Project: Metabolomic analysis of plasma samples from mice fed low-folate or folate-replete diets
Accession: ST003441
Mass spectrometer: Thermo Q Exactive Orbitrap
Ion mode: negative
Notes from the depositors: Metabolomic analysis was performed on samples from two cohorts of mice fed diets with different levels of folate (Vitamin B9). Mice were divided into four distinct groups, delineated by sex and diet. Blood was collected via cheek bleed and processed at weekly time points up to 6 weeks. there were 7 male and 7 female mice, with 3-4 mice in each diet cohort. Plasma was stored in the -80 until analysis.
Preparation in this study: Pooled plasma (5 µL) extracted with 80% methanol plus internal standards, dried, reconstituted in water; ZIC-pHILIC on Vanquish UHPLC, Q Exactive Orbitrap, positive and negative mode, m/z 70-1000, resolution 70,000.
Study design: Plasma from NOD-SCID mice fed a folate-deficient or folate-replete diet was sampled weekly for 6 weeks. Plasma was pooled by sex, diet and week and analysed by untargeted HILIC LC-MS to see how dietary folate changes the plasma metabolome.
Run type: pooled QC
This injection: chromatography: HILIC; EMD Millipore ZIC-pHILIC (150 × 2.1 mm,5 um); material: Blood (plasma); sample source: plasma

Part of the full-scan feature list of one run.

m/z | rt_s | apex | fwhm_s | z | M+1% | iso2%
313.114 | 557 | 1.8e6 | 8 | 1 | 11 | 2
89.025 | 557 | 1.1e6 | 8 | - | - | -
91.022 | 557 | 4.8e5 | 80 | - | - | -
167.044 | 559 | 1.2e6 | 14 | - | - | -
319.028 | 559 | 8.5e5 | 10 | 1 | 10 | 7
126.003 | 559 | 5.7e5 | 5 | - | - | -
292.059 | 562 | 1.4e6 | 11 | 1 | 7 | 5
335.096 | 562 | 3.6e5 | 22 | 1 | 13 | -
172.958 | 563 | 9.1e5 | 20 | - | - | -
124.002 | 563 | 2.7e5 | 6 | - | - | -
304.071 | 563 | 2.6e5 | 16 | - | - | -
79.957 | 564 | 3.3e5 | 8 | - | - | -
124.012 | 564 | 2.7e5 | 18 | - | - | -
124.008 | 567 | 3.9e7 | 16 | 1 | 2 | 5
121.030 | 567 | 3.7e5 | 79 | - | - | -
125.007 | 567 | 2.9e5 | 18 | - | - | -
271.004 | 568 | 2.4e6 | 15 | 1 | 4 | 9
466.125 | 568 | 2.2e6 | 13 | 1 | 16 | 3
297.973 | 568 | 8.0e5 | 18 | - | - | -
249.023 | 568 | 5.6e5 | 12 | 1 | 5 | 10
165.020 | 568 | 3.9e5 | 51 | - | - | -
341.110 | 569 | 9.5e5 | 12 | 1 | 14 | 4
245.013 | 570 | 1.5e6 | 13 | 1 | 10 | 5
131.046 | 570 | 8.9e5 | 16 | 1 | 6 | -
172.958 | 571 | 1.9e6 | 8 | - | - | -
375.951 | 573 | 9.5e5 | 20 | 1 | 18 | -
188.057 | 580 | 6.6e5 | 11 | 1 | 7 | -
172.958 | 581 | 3.5e6 | 10 | - | - | -
166.055 | 581 | 1.8e6 | 36 | - | - | -
186.005 | 584 | 3.7e5 | 12 | 1 | 8 | -
114.020 | 584 | 3.0e5 | 12 | - | - | -
172.958 | 586 | 3.3e6 | 5 | - | - | -
104.036 | 588 | 3.0e6 | 12 | 1 | 3 | 1
278.001 | 588 | 9.5e5 | 11 | - | - | -
231.060 | 588 | 6.2e5 | 8 | 1 | 7 | -
286.061 | 589 | 1.3e6 | 12 | 1 | 9 | 4
108.043 | 589 | 5.9e5 | 11 | - | - | -
170.997 | 589 | 5.4e5 | 110 | - | - | -
94.981 | 590 | 4.5e6 | 10 | - | - | -
214.049 | 590 | 3.5e5 | 11 | - | - | -
146.046 | 595 | 5.6e6 | 12 | 1 | 6 | 1
152.060 | 595 | 4.6e6 | 9 | - | - | -
128.036 | 595 | 1.0e6 | 12 | 1 | 6 | -
134.049 | 595 | 6.2e5 | 11 | - | - | -
168.028 | 595 | 2.6e5 | 12 | - | - | -
94.981 | 596 | 4.5e6 | 8 | - | - | -
174.089 | 596 | 4.0e6 | 12 | 1 | 7 | -
371.167 | 596 | 4.7e5 | 8 | 1 | 12 | -
131.083 | 598 | 5.7e6 | 12 | 1 | 6 | -
196.071 | 598 | 7.1e5 | 12 | 1 | 7 | -
348.055 | 599 | 3.5e5 | 12 | 1 | 11 | -
132.030 | 599 | 3.1e5 | 4 | - | - | -
174.041 | 600 | 2.9e6 | 11 | 1 | 6 | -
160.062 | 603 | 8.4e5 | 10 | 1 | 8 | -
159.030 | 605 | 1.5e6 | 11 | 1 | 6 | -
137.041 | 606 | 4.8e6 | 11 | - | - | -
132.031 | 606 | 2.0e6 | 10 | 1 | 5 | 1
115.040 | 606 | 2.6e5 | 15 | - | - | -
91.022 | 607 | 4.0e5 | 29 | - | - | -
171.007 | 611 | 7.6e5 | 11 | 1 | 4 | -
173.010 | 612 | 2.7e5 | 10 | - | - | -
236.930 | 613 | 1.4e6 | 11 | - | - | -
158.952 | 613 | 7.9e5 | 10 | - | - | -
224.024 | 613 | 7.4e5 | 10 | 1 | 6 | 6
124.008 | 613 | 5.5e5 | 12 | - | - | -
296.897 | 613 | 4.9e5 | 11 | - | - | -
80.975 | 613 | 4.2e5 | 10 | - | - | -
314.908 | 613 | 2.7e5 | 11 | 1 | 15 | 11
76.970 | 614 | 5.8e5 | 67 | - | - | -
94.981 | 615 | 4.7e6 | 4 | - | - | -
172.958 | 615 | 4.4e6 | 23 | - | - | -
139.007 | 617 | 4.1e5 | 96 | 1 | 4 | -
172.958 | 619 | 5.2e6 | 28 | - | - | -
274.105 | 619 | 1.1e6 | 10 | 1 | 12 | -
292.892 | 619 | 6.3e5 | 35 | - | - | -
173.958 | 619 | 5.5e5 | 43 | 1 | 13 | -
310.903 | 619 | 3.6e5 | 41 | - | - | -
155.947 | 621 | 2.6e5 | 74 | 1 | 15 | -
166.055 | 623 | 1.7e6 | 12 | - | - | -
232.925 | 623 | 1.6e6 | 42 | - | - | -
336.899 | 623 | 2.7e5 | 79 | 1 | 24 | -
94.981 | 624 | 4.9e6 | 13 | - | - | -
154.948 | 624 | 2.7e6 | 55 | - | - | -
174.955 | 624 | 3.6e5 | 43 | - | - | -
147.030 | 626 | 2.0e6 | 20 | 1 | 5 | 1
166.055 | 626 | 1.6e6 | 7 | - | - | -
117.020 | 626 | 9.4e5 | 10 | 1 | 5 | -
94.981 | 632 | 4.8e6 | 17 | - | - | -
129.020 | 632 | 1.0e6 | 22 | 1 | 5 | -
87.009 | 632 | 5.3e5 | 23 | - | - | -
166.055 | 633 | 1.6e6 | 14 | - | - | -
191.020 | 633 | 1.3e6 | 19 | 1 | 7 | 2
258.921 | 633 | 2.9e5 | 81 | - | - | -
91.022 | 635 | 3.9e5 | 12 | - | - | -
239.017 | 637 | 5.5e5 | 13 | 1 | 6 | 10
145.015 | 642 | 7.8e6 | 13 | 1 | 6 | 1
101.025 | 642 | 3.4e6 | 13 | 1 | 4 | 1
94.981 | 643 | 4.6e6 | 7 | - | - | -
76.970 | 645 | 5.3e5 | 13 | - | - | -
121.030 | 648 | 2.8e5 | 82 | - | - | -
96.970 | 650 | 1.4e6 | 5 | - | - | -
193.036 | 651 | 5.0e5 | 14 | 1 | 8 | -
139.007 | 653 | 4.2e5 | 90 | - | - | -
234.914 | 654 | 2.5e6 | 32 | - | - | -
252.925 | 654 | 1.8e6 | 32 | - | - | -
330.903 | 654 | 6.9e5 | 32 | - | - | -
294.881 | 654 | 3.8e5 | 12 | - | - | -
174.947 | 655 | 2.5e6 | 11 | - | - | -
312.892 | 655 | 1.6e6 | 31 | - | - | -
390.870 | 655 | 4.2e5 | 29 | 1 | 18 | 11
372.859 | 655 | 2.7e5 | 11 | 1 | 21 | -
179.057 | 656 | 4.1e5 | 12 | 1 | 7 | -
236.903 | 656 | 3.6e5 | 17 | - | - | -
314.881 | 656 | 3.4e5 | 14 | - | - | -
176.936 | 657 | 3.7e5 | 19 | - | - | -
78.959 | 659 | 6.3e5 | 35 | - | - | -
254.914 | 659 | 5.2e5 | 20 | - | - | -
216.929 | 659 | 4.2e5 | 27 | - | - | -
96.970 | 660 | 2.5e6 | 19 | - | - | -
166.055 | 660 | 1.2e6 | 11 | - | - | -
91.022 | 660 | 3.7e5 | 28 | - | - | -
80.965 | 660 | 3.1e5 | 55 | - | - | -
235.992 | 660 | 3.0e5 | 18 | - | - | -
94.981 | 661 | 4.1e6 | 14 | - | - | -
134.018 | 661 | 6.8e5 | 12 | - | - | -
194.947 | 661 | 4.8e5 | 18 | - | - | -
313.970 | 661 | 2.6e5 | 14 | - | - | -
133.015 | 662 | 1.5e7 | 12 | 1 | 0 | 1
115.004 | 662 | 1.3e6 | 12 | 1 | 5 | -
314.966 | 662 | 1.0e6 | 14 | 1 | 11 | 6
392.944 | 662 | 2.7e5 | 14 | 1 | 19 | -
236.989 | 664 | 1.2e6 | 18 | 1 | 3 | 3
174.947 | 669 | 2.1e6 | 25 | - | - | -
166.055 | 674 | 1.3e6 | 13 | - | - | -
94.981 | 676 | 4.1e6 | 10 | - | - | -
172.958 | 678 | 1.5e6 | 11 | - | - | -
123.902 | 678 | 3.8e5 | 24 | - | - | -
135.030 | 681 | 3.3e6 | 13 | 1 | 4 | -
207.015 | 681 | 5.3e5 | 12 | 1 | 7 | -
94.981 | 682 | 4.0e6 | 7 | - | - | -
172.958 | 686 | 2.0e6 | 8 | - | - | -
94.981 | 689 | 4.0e6 | 7 | - | - | -
172.958 | 689 | 2.0e6 | 5 | - | - | -
425.082 | 694 | 1.5e6 | 11 | 1 | 15 | 8
166.055 | 694 | 1.3e6 | 8 | - | - | -
123.902 | 695 | 4.2e5 | 20 | - | - | -
154.948 | 697 | 1.2e6 | 27 | - | - | -
94.981 | 698 | 4.0e6 | 10 | - | - | -
368.060 | 699 | 4.1e5 | 12 | 1 | 11 | 10
274.141 | 701 | 3.1e5 | 11 | 1 | 12 | -
149.010 | 709 | 2.5e6 | 11 | 1 | 4 | 1
91.022 | 711 | 3.9e5 | 37 | - | - | -
89.025 | 715 | 4.5e5 | 12 | - | - | -
94.981 | 717 | 4.0e6 | 13 | - | - | -
230.997 | 717 | 3.9e6 | 14 | 1 | 9 | 4
166.055 | 718 | 1.4e6 | 23 | - | - | -
199.970 | 719 | 3.5e6 | 12 | 1 | 3 | 9
172.958 | 719 | 2.6e6 | 31 | - | - | -
203.977 | 719 | 4.2e5 | 13 | - | - | -
611.149 | 724 | 3.1e5 | 12 | 1 | 27 | 9
232.925 | 725 | 7.7e5 | 57 | - | - | -
292.892 | 725 | 3.5e5 | 56 | - | - | -
173.958 | 725 | 2.9e5 | 60 | - | - | -
172.958 | 727 | 2.7e6 | 11 | - | - | -
128.997 | 727 | 3.3e5 | 84 | - | - | -
123.902 | 728 | 4.4e5 | 25 | - | - | -
154.948 | 729 | 1.4e6 | 36 | - | - | -
288.950 | 730 | 3.6e5 | 11 | - | - | -
88.988 | 733 | 4.4e5 | 11 | - | - | -
96.960 | 734 | 1.5e6 | 4 | - | - | -
351.058 | 735 | 1.2e6 | 6 | 1 | 14 | 3
348.904 | 736 | 5.7e5 | 5 | 1 | 18 | 12
270.926 | 736 | 4.4e5 | 5 | - | - | -
330.893 | 736 | 3.7e5 | 7 | - | - | -
252.915 | 737 | 2.2e6 | 8 | - | - | -
80.965 | 737 | 3.0e5 | 47 | - | - | -
96.960 | 739 | 1.7e7 | 6 | 1 | 0 | 6
143.108 | 739 | 4.1e5 | 214 | - | - | -
238.892 | 739 | 2.7e5 | 14 | - | - | -
174.938 | 740 | 2.6e6 | 11 | - | - | -
123.902 | 740 | 4.4e5 | 19 | - | - | -
121.030 | 740 | 3.1e5 | 31 | - | - | -
96.960 | 741 | 2.1e7 | 11 | 1 | 0 | 5
194.928 | 741 | 1.6e7 | 8 | 1 | 0 | 9
216.910 | 741 | 3.4e6 | 11 | - | - | -
336.860 | 741 | 9.1e5 | 9 | - | - | -
456.809 | 741 | 4.4e5 | 8 | - | - | -
128.997 | 741 | 3.7e5 | 13 | - | - | -
236.884 | 741 | 3.2e5 | 8 | - | - | -
218.906 | 741 | 2.9e5 | 12 | - | - | -
89.025 | 742 | 5.1e5 | 85 | 1 | 4 | 83
294.994 | 746 | 2.6e6 | 12 | 1 | 5 | 3
118.942 | 746 | 8.0e5 | 17 | - | - | -
173.010 | 747 | 1.8e6 | 11 | 1 | 6 | -
129.020 | 747 | 1.1e6 | 11 | 1 | 6 | -
293.998 | 747 | 6.3e5 | 13 | - | - | -
372.972 | 748 | 3.9e6 | 7 | 1 | 13 | 5
371.975 | 748 | 1.0e6 | 7 | - | - | -
450.949 | 748 | 4.6e5 | 6 | 1 | 19 | -
85.030 | 748 | 3.7e5 | 8 | 1 | 8 | -
